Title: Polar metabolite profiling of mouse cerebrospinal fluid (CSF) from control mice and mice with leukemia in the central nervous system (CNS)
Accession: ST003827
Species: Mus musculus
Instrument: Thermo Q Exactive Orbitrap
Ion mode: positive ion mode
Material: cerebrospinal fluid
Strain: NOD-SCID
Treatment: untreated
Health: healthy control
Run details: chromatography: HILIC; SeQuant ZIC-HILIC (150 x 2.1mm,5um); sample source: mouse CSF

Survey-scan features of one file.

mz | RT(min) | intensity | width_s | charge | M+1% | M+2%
464.856 | 17.27 | 7.1e5 | 19 | - | - | -
207.073 | 17.27 | 5.9e5 | 25 | - | - | -
656.831 | 17.27 | 5.2e5 | 33 | - | - | -
128.968 | 17.27 | 5.0e5 | 35 | - | - | -
234.933 | 17.27 | 4.8e5 | 41 | - | - | -
750.301 | 17.27 | 4.6e5 | 29 | 2 | 94 | -
814.275 | 17.27 | 4.5e5 | 30 | - | - | -
553.311 | 17.27 | 3.8e5 | 14 | - | - | -
142.967 | 17.27 | 3.4e5 | 46 | - | - | -
824.798 | 17.27 | 3.3e5 | 21 | - | - | -
514.832 | 17.27 | 3.3e5 | 25 | - | - | -
898.256 | 17.27 | 3.0e5 | 25 | - | - | -
70.753 | 17.27 | 2.8e5 | 32 | - | - | -
582.338 | 17.27 | 2.4e5 | 19 | - | - | -
901.701 | 17.27 | 2.2e5 | 16 | - | - | -
866.758 | 17.30 | 1.7e6 | 29 | - | - | -
128.992 | 17.30 | 1.5e6 | 35 | - | - | -
656.800 | 17.30 | 1.4e6 | 29 | - | - | -
910.720 | 17.30 | 1.3e6 | 27 | - | - | -
550.837 | 17.30 | 1.0e6 | 21 | - | - | -
539.846 | 17.30 | 9.3e5 | 29 | - | - | -
274.897 | 17.30 | 9.1e5 | 41 | - | - | -
823.293 | 17.30 | 6.4e5 | 21 | 2 | 161 | -
466.841 | 17.30 | 6.2e5 | 30 | - | - | -
532.832 | 17.30 | 5.6e5 | 27 | - | - | -
843.302 | 17.30 | 5.6e5 | 17 | - | - | -
442.900 | 17.30 | 5.3e5 | 38 | - | - | -
761.292 | 17.30 | 5.1e5 | 22 | - | - | -
801.311 | 17.30 | 4.3e5 | 21 | - | - | -
235.012 | 17.30 | 3.8e5 | 35 | - | - | -
275.031 | 17.30 | 3.5e5 | 27 | - | - | -
128.972 | 17.30 | 3.2e5 | 29 | - | - | -
77.642 | 17.30 | 2.9e5 | 21 | - | - | -
77.642 | 17.30 | 2.8e5 | 22 | - | - | -
276.913 | 17.32 | 2.3e6 | 41 | - | - | -
718.800 | 17.32 | 1.9e6 | 29 | - | - | -
342.885 | 17.32 | 1.8e6 | 38 | - | - | -
886.763 | 17.32 | 1.5e6 | 27 | 1 | 23 | -
128.915 | 17.32 | 1.3e6 | 8 | - | - | -
448.849 | 17.32 | 1.1e6 | 38 | - | - | -
234.907 | 17.32 | 1.1e6 | 43 | - | - | -
762.763 | 17.32 | 9.4e5 | 25 | - | - | -
837.726 | 17.32 | 7.0e5 | 21 | - | - | -
438.831 | 17.32 | 5.1e5 | 25 | - | - | -
854.793 | 17.32 | 5.0e5 | 22 | - | - | -
221.110 | 17.32 | 4.9e5 | 30 | - | - | -
510.850 | 17.32 | 4.7e5 | 30 | - | - | -
919.737 | 17.32 | 4.5e5 | 29 | - | - | -
949.265 | 17.32 | 4.4e5 | 21 | - | - | -
593.330 | 17.32 | 4.2e5 | 13 | - | - | -
236.932 | 17.32 | 4.1e5 | 10 | - | - | -
413.265 | 17.32 | 4.1e5 | 40 | - | - | -
822.740 | 17.32 | 4.0e5 | 36 | - | - | -
550.869 | 17.32 | 3.9e5 | 35 | - | - | -
357.907 | 17.32 | 3.3e5 | 32 | - | - | -
624.328 | 17.32 | 2.0e5 | 16 | 2 | 87 | -
791.791 | 17.35 | 2.6e6 | 27 | 1 | 13 | -
381.877 | 17.35 | 2.4e6 | 36 | - | - | -
447.848 | 17.35 | 2.2e6 | 36 | - | - | -
895.783 | 17.35 | 1.8e6 | 25 | - | - | -
778.827 | 17.35 | 1.8e6 | 35 | - | - | -
729.791 | 17.35 | 1.7e6 | 29 | - | - | -
687.800 | 17.35 | 1.6e6 | 22 | - | - | -
917.764 | 17.35 | 1.6e6 | 27 | - | - | -
541.818 | 17.35 | 1.5e6 | 30 | - | - | -
623.827 | 17.35 | 1.4e6 | 29 | 1 | 13 | -
667.791 | 17.35 | 1.3e6 | 25 | - | - | -
842.800 | 17.35 | 1.3e6 | 27 | - | - | -
824.763 | 17.35 | 1.1e6 | 25 | - | - | -
488.841 | 17.35 | 1.0e6 | 27 | - | - | -
583.808 | 17.35 | 1.0e6 | 22 | - | - | -
835.755 | 17.35 | 1.0e6 | 19 | - | - | -
948.763 | 17.35 | 1.0e6 | 30 | - | - | -
711.754 | 17.35 | 9.3e5 | 21 | - | - | -
625.786 | 17.35 | 8.6e5 | 25 | - | - | -
531.831 | 17.35 | 8.4e5 | 32 | - | - | -
593.805 | 17.35 | 8.2e5 | 29 | - | - | -
739.813 | 17.35 | 8.2e5 | 30 | - | - | -
770.311 | 17.35 | 7.6e5 | 10 | - | - | -
170.950 | 17.35 | 7.6e5 | 41 | - | - | -
805.758 | 17.35 | 7.5e5 | 17 | - | - | -
678.769 | 17.35 | 7.3e5 | 27 | - | - | -
499.826 | 17.35 | 7.0e5 | 29 | - | - | -
926.783 | 17.35 | 6.6e5 | 29 | - | - | -
865.284 | 17.35 | 6.4e5 | 13 | - | - | -
317.915 | 17.35 | 6.2e5 | 29 | - | - | -
638.795 | 17.35 | 5.7e5 | 29 | - | - | -
896.284 | 17.35 | 5.6e5 | 21 | - | - | -
887.265 | 17.35 | 5.6e5 | 22 | 2 | 62 | -
784.742 | 17.35 | 5.5e5 | 17 | - | - | -
845.274 | 17.35 | 5.4e5 | 25 | - | - | -
730.292 | 17.35 | 5.3e5 | 19 | - | - | -
979.764 | 17.35 | 5.0e5 | 22 | - | - | -
128.940 | 17.35 | 4.9e5 | 11 | - | - | -
888.706 | 17.35 | 4.8e5 | 22 | - | - | -
697.320 | 17.35 | 4.2e5 | 29 | 2 | 101 | -
921.709 | 17.35 | 4.0e5 | 19 | - | - | -
435.854 | 17.35 | 3.6e5 | 29 | - | - | -
315.905 | 17.35 | 3.5e5 | 36 | - | - | -
752.275 | 17.35 | 3.3e5 | 13 | - | - | -
